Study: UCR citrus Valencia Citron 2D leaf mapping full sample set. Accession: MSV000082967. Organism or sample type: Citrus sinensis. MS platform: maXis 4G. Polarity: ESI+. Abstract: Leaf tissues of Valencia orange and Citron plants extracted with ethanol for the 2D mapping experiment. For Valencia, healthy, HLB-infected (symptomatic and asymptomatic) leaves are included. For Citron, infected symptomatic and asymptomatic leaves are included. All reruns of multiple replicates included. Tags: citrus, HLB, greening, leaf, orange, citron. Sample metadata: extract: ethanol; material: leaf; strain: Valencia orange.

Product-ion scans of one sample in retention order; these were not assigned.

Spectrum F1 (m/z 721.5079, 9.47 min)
m/z | 相対強度
721.506 | 999
382.182 | 74
385.968 | 74
339.242 | 66
718.562 | 66
262.946 | 61
134.014 | 58
496.942 | 55
661.120 | 55
719.486 | 55
133.086 | 53
281.177 | 53
660.698 | 53
352.146 | 50
503.307 | 45
624.253 | 45
718.192 | 45
145.101 | 42

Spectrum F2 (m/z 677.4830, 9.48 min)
m/z | 相対強度
677.484 | 999
398.982 | 102
169.114 | 93
642.848 | 70
675.263 | 65
552.478 | 60
511.409 | 58
630.365 | 58
332.985 | 53
351.171 | 44
534.177 | 42
454.086 | 39
347.856 | 37
621.799 | 35
385.153 | 33
408.947 | 28

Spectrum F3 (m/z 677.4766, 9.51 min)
m/z | 相対強度
677.484 | 999
329.034 | 129
117.070 | 125
253.940 | 125
443.259 | 113
224.008 | 105
322.125 | 105
425.194 | 105
375.149 | 101
190.880 | 97
161.127 | 81
545.387 | 81
196.166 | 77
305.244 | 72
492.843 | 72
451.216 | 68
188.920 | 64
440.791 | 64

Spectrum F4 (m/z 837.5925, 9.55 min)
m/z | 相対強度
837.590 | 999
645.460 | 86
117.094 | 68
305.165 | 68
642.756 | 66
421.816 | 63
168.992 | 61
350.858 | 58
560.776 | 56
591.395 | 56
373.911 | 53
412.247 | 53
438.811 | 51
178.045 | 48
377.224 | 46
512.336 | 46
540.937 | 46
381.826 | 43

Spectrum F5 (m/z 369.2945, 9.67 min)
m/z | 相対強度
369.294 | 999
225.049 | 107
143.989 | 100
248.126 | 92
308.131 | 92
226.045 | 88
247.139 | 73
145.063 | 65
218.981 | 65
227.039 | 65
367.267 | 46

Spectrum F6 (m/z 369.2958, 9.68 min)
m/z | 相対強度
369.298 | 999
225.042 | 122
367.178 | 98
321.014 | 71
223.016 | 64
207.032 | 59
314.152 | 59
299.064 | 56
241.976 | 49
270.949 | 47
285.011 | 34
279.108 | 27

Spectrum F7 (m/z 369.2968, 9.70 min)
m/z | 相対強度
369.296 | 999
225.040 | 234
283.143 | 179
147.118 | 170
327.208 | 156
198.129 | 151
303.927 | 133
329.168 | 133
225.066 | 105
284.902 | 105
207.030 | 101
274.833 | 92
285.027 | 92
299.051 | 92
349.049 | 87
245.152 | 73
277.101 | 55

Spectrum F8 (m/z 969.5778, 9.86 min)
m/z | 相対強度
969.574 | 999
660.360 | 157
965.531 | 144
147.111 | 130
405.142 | 95
314.301 | 92
272.894 | 89
632.684 | 87
551.220 | 84
659.350 | 84
710.464 | 79
713.329 | 76
714.469 | 73
165.054 | 70
285.105 | 65
715.327 | 65
967.668 | 65
124.119 | 62

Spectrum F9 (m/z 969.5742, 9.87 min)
m/z | 相対強度
969.574 | 999
713.328 | 138
405.137 | 109
453.209 | 90
555.283 | 87
659.356 | 82
967.353 | 78
351.120 | 73
247.233 | 70
333.210 | 68
343.015 | 68
255.153 | 65
294.215 | 63
531.175 | 58
448.206 | 56
575.032 | 56
927.849 | 56
313.266 | 53

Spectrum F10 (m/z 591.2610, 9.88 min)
m/z | 相対強度
591.263 | 999
487.255 | 114
575.269 | 114
459.210 | 99
531.233 | 91
459.258 | 87
446.220 | 83
474.240 | 77
533.255 | 67
443.230 | 62
169.101 | 61
430.213 | 61
489.258 | 61
429.195 | 58
488.250 | 56
140.996 | 47
471.217 | 46
472.233 | 41

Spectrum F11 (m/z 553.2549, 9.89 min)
m/z | 相対強度
553.259 | 999
188.972 | 101
204.958 | 101
360.083 | 101
432.242 | 101
431.729 | 98
359.090 | 95
416.989 | 95
325.054 | 89
145.118 | 85
117.958 | 79
493.175 | 76
537.997 | 76
119.013 | 73
149.138 | 70
419.167 | 70
245.055 | 66
271.900 | 66

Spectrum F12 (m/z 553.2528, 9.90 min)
m/z | 相対強度
553.255 | 999
318.120 | 102
405.996 | 93
81.031 | 85
453.273 | 79
330.982 | 74
365.783 | 71
533.242 | 71
540.510 | 68
247.939 | 59
406.196 | 59
419.162 | 59
312.293 | 51
497.359 | 51
352.980 | 48
405.163 | 48
480.984 | 48
429.883 | 45

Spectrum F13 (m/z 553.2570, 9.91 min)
m/z | 相対強度
553.255 | 999
538.455 | 96
123.953 | 92
265.943 | 92
536.993 | 92
551.141 | 88
550.593 | 84
420.187 | 72
291.913 | 68
377.113 | 68
513.276 | 68
429.189 | 64
211.986 | 56
457.214 | 56
508.163 | 48
537.145 | 48

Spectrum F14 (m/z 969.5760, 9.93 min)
m/z | 相対強度
969.575 | 999
967.628 | 73
713.349 | 67
313.283 | 48
659.385 | 44
107.088 | 43
275.162 | 42
333.201 | 42
553.265 | 41
660.358 | 39
966.572 | 36
389.224 | 35
659.347 | 32
156.140 | 31
270.179 | 31
276.917 | 31
324.130 | 30
350.184 | 30

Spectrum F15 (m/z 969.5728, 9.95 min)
m/z | 相対強度
969.581 | 999
967.606 | 191
713.323 | 188
808.530 | 124
177.130 | 105
714.329 | 99
638.269 | 96
177.057 | 93
573.212 | 83
659.356 | 83
314.091 | 80
966.543 | 80
324.863 | 77
361.089 | 77
517.187 | 73
494.387 | 70
515.837 | 70
894.031 | 70

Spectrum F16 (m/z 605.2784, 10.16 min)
m/z | 相対強度
605.277 | 999
474.245 | 207
533.255 | 207
487.250 | 165
531.232 | 129
603.410 | 118
534.268 | 115
342.909 | 98
429.208 | 98
457.198 | 92
459.242 | 92
312.113 | 90
412.177 | 90
486.241 | 90
535.179 | 87
520.262 | 76
105.069 | 70
398.178 | 70

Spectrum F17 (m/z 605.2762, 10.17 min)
m/z | 相対強度
605.277 | 999
487.247 | 170
488.250 | 165
533.254 | 162
505.239 | 118
175.104 | 101
443.210 | 98
487.314 | 92
283.026 | 81
261.925 | 75
459.226 | 75
215.996 | 72
473.069 | 66
602.418 | 66
281.949 | 64
316.196 | 64
517.229 | 64
535.289 | 64

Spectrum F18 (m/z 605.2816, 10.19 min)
m/z | 相対強度
605.273 | 999
533.257 | 229
431.249 | 169
445.241 | 143
459.211 | 134
474.246 | 134
487.835 | 125
531.298 | 117
375.179 | 108
473.236 | 108
459.267 | 99
602.128 | 99
429.201 | 95
443.190 | 95
460.258 | 95
602.357 | 91
404.192 | 87
487.265 | 82

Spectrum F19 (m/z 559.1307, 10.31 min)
m/z | 相対強度
559.132 | 999
223.064 | 56
357.069 | 56
301.069 | 54
227.040 | 43
225.054 | 38
297.891 | 30
373.104 | 30
300.068 | 28
208.033 | 27
287.010 | 26
359.065 | 25
431.088 | 25
299.104 | 24
75.024 | 23
448.108 | 22
226.055 | 21
345.888 | 21

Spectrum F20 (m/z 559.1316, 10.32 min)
m/z | 相対強度
559.131 | 999
373.099 | 47
357.070 | 19
225.060 | 17
371.108 | 16
227.033 | 14
223.065 | 12
301.060 | 11
374.096 | 11
372.104 | 9
224.064 | 9
375.094 | 7
285.013 | 7
299.064 | 6
300.068 | 6
355.066 | 6
226.043 | 6
289.037 | 5

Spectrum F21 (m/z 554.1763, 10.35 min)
m/z | 相対強度
371.102 | 999
223.063 | 987
225.042 | 986
299.062 | 740
355.071 | 610
285.009 | 500
372.101 | 374
373.097 | 293
356.071 | 243
226.042 | 217
266.997 | 217
281.050 | 214
300.063 | 209
297.081 | 200
224.063 | 176
207.032 | 115
301.058 | 114
283.029 | 109

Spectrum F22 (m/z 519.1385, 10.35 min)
m/z | 相対強度
299.060 | 999
300.062 | 413
167.055 | 399
503.103 | 290
301.054 | 268
504.102 | 265
239.093 | 179
283.034 | 148
326.965 | 140
149.042 | 137
281.050 | 131
416.033 | 131
344.975 | 120
415.036 | 120
346.970 | 117
416.053 | 114
267.991 | 105
207.044 | 102

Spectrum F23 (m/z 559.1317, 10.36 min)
m/z | 相対強度
559.131 | 999
373.098 | 49
372.104 | 23
223.063 | 23
357.070 | 20
374.103 | 15
301.054 | 14
225.043 | 14
371.098 | 14
299.064 | 13
355.067 | 12
225.060 | 11
285.008 | 9
300.064 | 8
227.041 | 7
224.063 | 6
447.113 | 6
226.044 | 6

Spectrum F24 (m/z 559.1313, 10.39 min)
m/z | 相対強度
559.131 | 999
223.062 | 142
449.120 | 85
394.225 | 72
518.981 | 59
294.793 | 57
556.428 | 53
80.943 | 49
198.989 | 49
539.398 | 49
319.278 | 44
373.094 | 44
381.147 | 44
285.003 | 42
338.287 | 42
287.004 | 38
301.066 | 38
357.068 | 38

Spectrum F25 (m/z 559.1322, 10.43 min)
m/z | 相対強度
559.128 | 999
257.188 | 175
416.997 | 120
506.334 | 115
557.408 | 110
139.975 | 106
355.055 | 101
209.008 | 92
299.062 | 83
471.978 | 83
286.003 | 78
370.015 | 78
486.148 | 78
313.212 | 74
426.215 | 74
284.115 | 69
287.215 | 60

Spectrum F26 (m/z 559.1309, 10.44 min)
m/z | 相対強度
559.132 | 999
226.062 | 173
373.083 | 148
299.063 | 112
287.001 | 108
198.866 | 96
101.099 | 88
274.959 | 88
499.431 | 88
266.992 | 80
227.132 | 76
191.107 | 72
241.104 | 72
557.446 | 68
427.348 | 52
468.913 | 48
549.206 | 48
489.359 | 44

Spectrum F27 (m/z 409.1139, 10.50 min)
m/z | 相対強度
409.113 | 999
324.215 | 49
239.179 | 47
297.122 | 47
233.048 | 42
407.330 | 42
135.966 | 40
151.125 | 36
217.021 | 34
225.006 | 32
286.005 | 25
350.995 | 25
404.110 | 21

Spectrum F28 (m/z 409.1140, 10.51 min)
m/z | 相対強度
409.112 | 999
313.205 | 42
169.085 | 36
376.714 | 32
359.927 | 21
349.234 | 17
301.068 | 16

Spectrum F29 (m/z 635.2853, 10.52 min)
m/z | 相対強度
635.287 | 999
575.266 | 236
474.207 | 120
404.201 | 94
476.222 | 76
475.209 | 73
390.176 | 71
417.180 | 70
576.273 | 61
433.207 | 60
491.203 | 57
113.093 | 53
461.189 | 53
547.239 | 53
403.189 | 52
521.059 | 52
609.334 | 52
459.181 | 49

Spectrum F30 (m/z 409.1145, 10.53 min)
m/z | 相対強度
409.112 | 999
407.288 | 162
84.960 | 116
242.069 | 112
327.202 | 104
407.206 | 104
275.097 | 96
147.104 | 85
175.001 | 85
246.914 | 85
390.367 | 85
175.051 | 73
184.987 | 73
389.212 | 73
196.049 | 66
361.810 | 58
345.194 | 50
407.129 | 50

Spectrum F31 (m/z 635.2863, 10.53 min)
m/z | 相対強度
635.284 | 999
575.263 | 346
476.222 | 215
547.243 | 208
431.190 | 173
390.182 | 147
446.217 | 131
519.254 | 118
488.203 | 112
476.179 | 102
603.265 | 102
460.156 | 99
572.086 | 96
475.211 | 93
576.257 | 93
607.301 | 93
276.115 | 90
504.244 | 90

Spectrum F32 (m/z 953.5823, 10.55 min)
m/z | 相対強度
953.575 | 999
791.538 | 166
660.361 | 159
279.902 | 137
697.358 | 126
697.307 | 123
951.668 | 119
219.176 | 112
365.142 | 112
443.257 | 105
809.404 | 97
949.684 | 87
152.113 | 83
259.081 | 83
471.285 | 83
301.087 | 76
401.071 | 76
502.232 | 72

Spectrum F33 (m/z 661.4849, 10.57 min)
m/z | 相対強度
661.484 | 999
327.079 | 124
501.398 | 102
495.264 | 99
454.994 | 84
560.455 | 84
111.081 | 78
329.272 | 74
453.698 | 74
345.275 | 71
308.944 | 65
439.205 | 59
551.316 | 56
552.319 | 56
652.777 | 56
384.147 | 53
313.111 | 50
551.352 | 47

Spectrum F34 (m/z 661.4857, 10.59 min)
m/z | 相対強度
661.485 | 999
495.249 | 114
81.064 | 93
496.261 | 90
607.400 | 90
496.137 | 87
548.137 | 87
469.091 | 75
270.083 | 72
86.102 | 66
197.977 | 57
439.205 | 57
647.878 | 57
502.696 | 54
456.984 | 51
586.825 | 51
583.426 | 45
283.034 | 42

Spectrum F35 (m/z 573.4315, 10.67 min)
m/z | 相対強度
573.436 | 999
412.240 | 65
99.103 | 62
336.875 | 54
471.290 | 47
351.249 | 44
450.858 | 42
213.015 | 40
245.189 | 40
351.318 | 38
461.943 | 35
457.215 | 33
279.248 | 31
313.275 | 31
350.831 | 31
465.306 | 31
454.193 | 29
472.317 | 29

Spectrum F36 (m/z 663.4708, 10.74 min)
m/z | 相対強度
663.478 | 999
495.269 | 313
439.222 | 211
565.257 | 211
607.388 | 201
325.110 | 181
552.333 | 171
255.935 | 157
307.866 | 152
291.204 | 147
551.317 | 147
497.264 | 142
195.091 | 132
327.122 | 132
446.188 | 132
175.134 | 127
123.123 | 122
383.142 | 122

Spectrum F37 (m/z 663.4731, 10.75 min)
m/z | 相対強度
663.480 | 999
495.265 | 644
383.144 | 261
407.235 | 243
661.451 | 224
551.339 | 163
327.075 | 149
81.027 | 145
161.992 | 135
478.260 | 135
119.084 | 121
439.194 | 121
552.380 | 121
383.262 | 117
463.177 | 117
510.225 | 117
519.265 | 117
408.243 | 112

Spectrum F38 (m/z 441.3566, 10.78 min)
m/z | 相対強度
441.356 | 999
257.957 | 112
269.051 | 99
117.069 | 78
205.047 | 75
344.914 | 75
391.845 | 65
439.240 | 61
93.064 | 58
350.811 | 44
390.708 | 37

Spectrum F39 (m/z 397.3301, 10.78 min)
m/z | 相対強度
397.333 | 999
395.280 | 172
249.099 | 106
123.042 | 101
269.135 | 75
395.243 | 70
373.986 | 53

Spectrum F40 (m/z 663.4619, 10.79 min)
m/z | 相対強度
495.264 | 999
251.042 | 337
383.140 | 306
661.471 | 306
327.081 | 287
607.380 | 275
439.209 | 269
307.107 | 262
496.265 | 256
351.219 | 225
552.330 | 212
551.311 | 187
660.444 | 187
384.144 | 181
661.397 | 181
383.169 | 150
493.599 | 150
594.402 | 144

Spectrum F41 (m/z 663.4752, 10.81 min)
m/z | 相対強度
663.483 | 999
495.266 | 323
607.374 | 319
383.142 | 252
551.323 | 199
439.205 | 166
327.071 | 115
496.270 | 104
608.376 | 100
661.489 | 100
648.974 | 97
661.958 | 93
291.211 | 82
384.144 | 82
552.336 | 82
619.445 | 80
245.166 | 77
261.170 | 77

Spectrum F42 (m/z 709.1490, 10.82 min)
m/z | 相対強度
709.153 | 999
555.197 | 155
205.152 | 133
707.604 | 128
360.025 | 119
687.467 | 119
492.213 | 115
655.875 | 110
223.061 | 106
660.464 | 102
400.884 | 97
317.962 | 93
509.677 | 93
705.487 | 93
707.463 | 93
707.532 | 93
634.845 | 88
590.277 | 84

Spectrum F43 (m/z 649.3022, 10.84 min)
m/z | 相対強度
649.306 | 999
575.264 | 264
403.192 | 112
434.202 | 109
547.239 | 102
388.177 | 98
461.221 | 93
420.218 | 91
645.850 | 89
175.133 | 80
576.285 | 75
239.161 | 71
577.285 | 68
647.451 | 68
475.213 | 66
601.436 | 66
404.183 | 64
455.174 | 64

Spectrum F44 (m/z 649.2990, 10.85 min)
m/z | 相対強度
575.268 | 999
474.203 | 592
547.261 | 353
433.201 | 346
621.308 | 323
576.270 | 307
419.228 | 292
577.271 | 292
228.247 | 254
419.181 | 246
547.232 | 246
547.296 | 246
418.183 | 231
430.198 | 223
402.179 | 207
195.969 | 192
476.237 | 185
477.213 | 185

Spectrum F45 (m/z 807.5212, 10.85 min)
m/z | 相対強度
807.528 | 999
477.288 | 88
551.257 | 88
85.037 | 80
149.098 | 80
589.494 | 80
258.970 | 72
295.118 | 72
365.232 | 72
95.081 | 70
271.178 | 64
239.241 | 59
262.969 | 59
497.295 | 59
469.289 | 54
283.064 | 48
338.033 | 48
471.954 | 48

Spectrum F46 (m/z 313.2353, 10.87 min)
m/z | 相対強度
81.030 | 999
139.072 | 517
82.035 | 276
167.104 | 131
174.077 | 124
225.152 | 117
181.122 | 113
313.234 | 106
227.061 | 103
155.104 | 99
156.998 | 99
117.078 | 96
237.997 | 96
99.985 | 81
161.053 | 78
234.074 | 78
109.063 | 67
195.967 | 67

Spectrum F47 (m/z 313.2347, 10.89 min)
m/z | 相対強度
81.031 | 999
139.075 | 492
167.104 | 284
295.284 | 134
151.074 | 125
93.030 | 122
109.062 | 107
225.151 | 98
248.877 | 86
135.121 | 82
224.056 | 79
82.035 | 76
139.043 | 76
237.902 | 76
117.065 | 64
168.107 | 64
269.118 | 64
311.155 | 64

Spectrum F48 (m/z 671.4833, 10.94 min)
m/z | 相対強度
671.486 | 999
669.450 | 585
133.097 | 189
669.939 | 170
469.386 | 115
510.150 | 115
556.221 | 115
668.950 | 115
195.154 | 110
356.071 | 110
588.419 | 110
195.979 | 106
273.015 | 106
668.875 | 106
460.842 | 101
668.367 | 101
339.189 | 97
157.103 | 92

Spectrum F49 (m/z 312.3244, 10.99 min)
m/z | 相対強度
312.328 | 999
130.126 | 149
131.090 | 99
310.134 | 72
268.260 | 61
310.753 | 61

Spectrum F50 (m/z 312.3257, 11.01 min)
m/z | 相対強度
312.326 | 999
105.029 | 117
137.054 | 113
303.074 | 113
262.898 | 75
293.239 | 71
191.002 | 67

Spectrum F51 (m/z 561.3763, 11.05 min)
m/z | 相対強度
561.375 | 999
249.107 | 325
313.268 | 176
305.105 | 100
276.883 | 93
282.050 | 93
232.022 | 90
121.099 | 86
355.067 | 86
380.988 | 86
267.987 | 80
250.109 | 69
525.376 | 66
541.389 | 66
287.039 | 62
314.360 | 62
302.906 | 59
315.301 | 59

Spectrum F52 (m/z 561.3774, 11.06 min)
m/z | 相対強度
561.375 | 999
249.116 | 268
161.020 | 199
191.050 | 159
163.119 | 154
97.105 | 144
237.117 | 144
286.132 | 119
392.890 | 119
145.100 | 109
305.130 | 109
125.071 | 99
558.298 | 94
162.909 | 89
285.008 | 85
286.948 | 85
209.111 | 80
403.224 | 75

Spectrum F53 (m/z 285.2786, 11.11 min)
m/z | 相対強度
285.274 | 999
149.131 | 188
85.098 | 173
145.121 | 141
219.211 | 133
266.245 | 123
81.068 | 112
129.088 | 105
95.083 | 101
210.195 | 101
135.115 | 94
143.107 | 94
201.193 | 94
113.134 | 90
151.009 | 90
117.086 | 87
244.881 | 79
131.104 | 69

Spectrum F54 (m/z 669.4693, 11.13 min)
m/z | 相対強度
669.470 | 999
373.234 | 140
317.208 | 137
318.211 | 32
552.258 | 32
667.436 | 32
81.070 | 29
82.947 | 29
382.287 | 29
167.056 | 27
241.067 | 27
109.103 | 26
377.136 | 25
667.308 | 25
317.756 | 24
574.309 | 24
172.994 | 23
113.056 | 22

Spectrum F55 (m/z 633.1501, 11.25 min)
m/z | 相対強度
633.151 | 999
371.099 | 60
373.103 | 43
299.063 | 41
374.100 | 41
432.084 | 34
225.067 | 30
107.966 | 30
507.412 | 26
225.041 | 25
357.065 | 23
226.046 | 23
445.292 | 23
223.065 | 21
447.112 | 21
115.073 | 20
300.080 | 19
284.991 | 18

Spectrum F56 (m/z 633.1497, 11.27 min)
m/z | 相対強度
633.151 | 999
373.099 | 58
372.101 | 44
357.068 | 37
371.100 | 31
223.063 | 22
447.114 | 20
374.101 | 19
356.070 | 19
225.045 | 18
299.072 | 14
301.069 | 14
355.066 | 14
226.044 | 13
285.013 | 12
227.039 | 12
287.002 | 12
224.061 | 11

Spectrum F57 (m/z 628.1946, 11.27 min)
m/z | 相対強度
371.102 | 999
355.069 | 742
299.060 | 741
225.043 | 662
223.063 | 618
372.104 | 519
285.009 | 423
266.998 | 335
356.069 | 328
300.061 | 278
445.123 | 247
359.028 | 195
373.092 | 195
286.010 | 157
297.081 | 146
281.047 | 137
283.030 | 134
429.089 | 127

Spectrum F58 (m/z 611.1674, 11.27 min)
m/z | 相対強度
355.070 | 999
285.009 | 824
371.102 | 736
299.061 | 532
223.062 | 493
225.043 | 475
357.069 | 292
372.100 | 275
356.073 | 261
359.028 | 223
266.996 | 190
286.009 | 167
445.119 | 167
373.095 | 159
167.056 | 158
149.044 | 149
209.009 | 139
281.051 | 137

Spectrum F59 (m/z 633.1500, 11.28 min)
m/z | 相対強度
633.150 | 999
373.098 | 58
372.103 | 34
357.068 | 33
371.098 | 33
223.062 | 22
301.057 | 20
225.045 | 20
299.060 | 17
225.057 | 17
374.097 | 15
447.113 | 14
285.010 | 14
224.065 | 13
227.040 | 13
286.010 | 12
355.070 | 12
287.013 | 11

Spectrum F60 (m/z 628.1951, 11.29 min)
m/z | 相対強度
371.101 | 999
355.069 | 780
225.042 | 740
223.063 | 695
299.060 | 689
285.009 | 644
359.027 | 303
445.117 | 276
300.063 | 255
266.998 | 240
372.101 | 233
357.069 | 219
356.066 | 217
281.051 | 176
226.041 | 174
446.121 | 161
167.055 | 160
297.088 | 133

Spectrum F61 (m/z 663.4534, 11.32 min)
m/z | 相対強度
663.459 | 999
495.264 | 408
439.206 | 354
551.332 | 319
607.386 | 273
327.083 | 244
496.265 | 242
661.469 | 188
608.396 | 182
383.133 | 133
551.290 | 105
552.332 | 105
497.283 | 85
440.214 | 74
384.140 | 65
175.139 | 64
251.039 | 61
328.073 | 57

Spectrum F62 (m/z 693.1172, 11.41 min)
m/z | 相対強度
693.112 | 999
690.477 | 100
563.262 | 88
223.059 | 86
584.101 | 83
180.960 | 66
658.272 | 66
691.318 | 63
150.045 | 60
632.071 | 60
343.029 | 57
433.077 | 57
458.856 | 57
299.062 | 51
373.057 | 51
391.162 | 46
669.271 | 46
689.514 | 46

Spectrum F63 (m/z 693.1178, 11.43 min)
m/z | 相対強度
693.118 | 999
491.025 | 67
689.463 | 66
414.002 | 54
209.010 | 48
340.784 | 47
480.965 | 45
525.661 | 45
499.954 | 43
625.737 | 43
525.173 | 41
553.164 | 41
345.979 | 40
492.041 | 40
423.894 | 38
446.709 | 38
213.048 | 36
422.993 | 36

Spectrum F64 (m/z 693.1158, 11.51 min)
m/z | 相対強度
693.113 | 999
639.097 | 147
329.252 | 142
691.549 | 133
415.056 | 114
89.060 | 90
585.387 | 90
625.469 | 90
223.098 | 80
652.984 | 76
675.847 | 76
691.438 | 71
659.110 | 66
633.377 | 62
467.378 | 57

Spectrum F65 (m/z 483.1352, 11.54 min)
m/z | 相対強度
483.132 | 999
299.060 | 78
288.003 | 76
340.112 | 67
371.091 | 65
285.029 | 60
301.054 | 58
122.011 | 54
193.013 | 54
75.044 | 51
208.039 | 49
361.794 | 49
357.079 | 45
471.831 | 45
413.267 | 40
297.071 | 38
298.091 | 38
374.095 | 29

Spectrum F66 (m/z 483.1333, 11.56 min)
m/z | 相対強度
483.132 | 999
225.062 | 59
467.404 | 45
287.014 | 43
285.017 | 42
481.349 | 42
283.041 | 40
481.289 | 35
223.094 | 34
193.986 | 29
299.053 | 29
301.059 | 29
373.105 | 29
182.870 | 27
456.023 | 27
269.986 | 26
300.059 | 22
314.790 | 22

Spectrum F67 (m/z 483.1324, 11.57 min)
m/z | 相対強度
483.131 | 999
439.349 | 86
226.151 | 82
207.040 | 76
307.836 | 76
226.052 | 72
274.804 | 72
356.065 | 72
227.035 | 69
313.899 | 69
465.386 | 62
397.888 | 58
237.107 | 55
422.377 | 48
354.218 | 41

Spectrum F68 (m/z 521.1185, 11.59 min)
m/z | 相対強度
225.043 | 999
223.063 | 958
299.063 | 737
226.045 | 414
227.021 | 284
283.032 | 226
227.042 | 207
281.051 | 193
191.000 | 188
149.042 | 141
224.076 | 132
300.064 | 130
298.080 | 102
361.192 | 102
267.000 | 97
344.978 | 94
297.077 | 91
301.058 | 86

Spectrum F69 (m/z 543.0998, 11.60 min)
m/z | 相対強度
543.098 | 999
226.070 | 239
223.065 | 186
375.990 | 177
227.068 | 163
129.126 | 148
226.043 | 143
266.098 | 143
299.054 | 143
197.007 | 134
283.028 | 134
302.048 | 129
224.063 | 120
501.316 | 120
381.908 | 115
129.046 | 110
204.016 | 105
372.186 | 105

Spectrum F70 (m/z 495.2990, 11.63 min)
m/z | 相対強度
495.303 | 999
184.988 | 121
356.067 | 86
208.871 | 80
391.276 | 80
469.792 | 80
479.445 | 73
218.868 | 57
375.882 | 54
381.189 | 51
446.349 | 51
427.702 | 45
318.915 | 41
282.890 | 38
327.164 | 35

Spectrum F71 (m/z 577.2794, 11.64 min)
m/z | 相対強度
577.279 | 999
549.284 | 649
503.244 | 405
504.253 | 139
550.278 | 115
493.275 | 99
312.161 | 97
551.293 | 94
506.358 | 89
568.426 | 89
420.227 | 86
574.416 | 86
489.218 | 84
473.212 | 78
495.345 | 76
183.114 | 71
401.946 | 71
476.207 | 71

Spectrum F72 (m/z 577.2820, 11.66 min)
m/z | 相対強度
577.280 | 999
549.286 | 322
503.241 | 161
574.888 | 152
204.153 | 91
507.926 | 91
528.367 | 91
235.167 | 88
575.486 | 85
325.024 | 82
476.233 | 82
553.299 | 79
570.708 | 79
301.220 | 76
436.848 | 76
551.159 | 76
421.241 | 73
437.228 | 73

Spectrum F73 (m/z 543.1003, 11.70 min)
m/z | 相対強度
543.101 | 999
279.729 | 98
375.161 | 86
223.065 | 82
374.972 | 73
429.827 | 73
191.987 | 67
245.922 | 67
487.405 | 64
541.420 | 61
540.465 | 55
417.046 | 52
524.046 | 52
541.116 | 49
506.092 | 46

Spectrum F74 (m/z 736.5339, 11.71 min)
m/z | 相対強度
736.526 | 999
615.426 | 138
185.037 | 130
184.074 | 114
476.824 | 114
597.476 | 114
132.980 | 110
121.098 | 106
296.067 | 90
537.666 | 90
232.094 | 87
402.999 | 87
609.824 | 83
613.478 | 79
289.983 | 75
510.688 | 75
354.861 | 71
733.246 | 71
